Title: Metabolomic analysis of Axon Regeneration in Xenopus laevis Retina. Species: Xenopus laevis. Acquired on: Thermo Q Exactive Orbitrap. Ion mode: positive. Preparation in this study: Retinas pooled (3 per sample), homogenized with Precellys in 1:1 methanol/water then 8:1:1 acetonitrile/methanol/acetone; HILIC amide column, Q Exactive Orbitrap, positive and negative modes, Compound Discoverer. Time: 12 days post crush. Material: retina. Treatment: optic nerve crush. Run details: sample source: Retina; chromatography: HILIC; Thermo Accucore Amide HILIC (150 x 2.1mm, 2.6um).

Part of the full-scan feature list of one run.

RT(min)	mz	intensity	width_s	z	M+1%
1.51	394.3523	7.1e5	4	-	-
1.51	533.3870	7.1e5	9	-	-
1.51	405.0530	7.0e5	4	-	-
1.51	374.3414	6.9e5	4	-	-
1.51	91.0546	6.8e5	4	-	-
1.51	153.1386	6.8e5	4	-	-
1.51	111.0920	6.7e5	4	-	-
1.51	90.9772	6.5e5	6	-	-
1.51	215.1253	6.4e5	4	-	-
1.51	219.0950	6.4e5	4	-	-
1.51	195.1492	6.4e5	4	-	-
1.51	302.2841	6.3e5	4	-	-
1.51	487.3602	6.2e5	4	-	-
1.51	399.2503	6.2e5	4	-	-
1.51	424.3627	6.2e5	7	-	-
1.51	340.3208	6.1e5	6	-	-
1.51	454.3733	6.1e5	4	-	-
1.51	158.1539	6.0e5	4	-	-
1.51	193.1812	5.9e5	13	-	-
1.51	312.3621	5.8e5	9	-	-
1.51	148.0967	5.8e5	5	-	-
1.51	489.3611	5.7e5	4	-	-
1.51	114.1280	5.7e5	4	-	-
1.51	129.1387	5.7e5	8	-	-
1.51	228.2322	5.4e5	4	-	-
1.51	625.3919	5.3e5	4	-	-
1.51	172.1695	5.2e5	6	-	-
1.51	141.1022	5.0e5	5	-	-
1.51	429.3184	4.9e5	4	-	-
1.51	272.2945	4.9e5	4	-	-
1.51	459.3285	4.8e5	7	-	-
1.51	368.3518	4.6e5	12	-	-
1.51	410.3470	4.5e5	9	-	-
1.51	391.1931	4.5e5	5	-	-
1.51	202.1800	4.5e5	9	-	-
1.51	399.3077	4.4e5	6	-	-
1.51	415.3024	4.4e5	12	-	-
1.51	366.3211	4.3e5	4	-	-
1.51	394.2127	4.2e5	4	-	-
1.51	144.1383	4.2e5	9	-	-
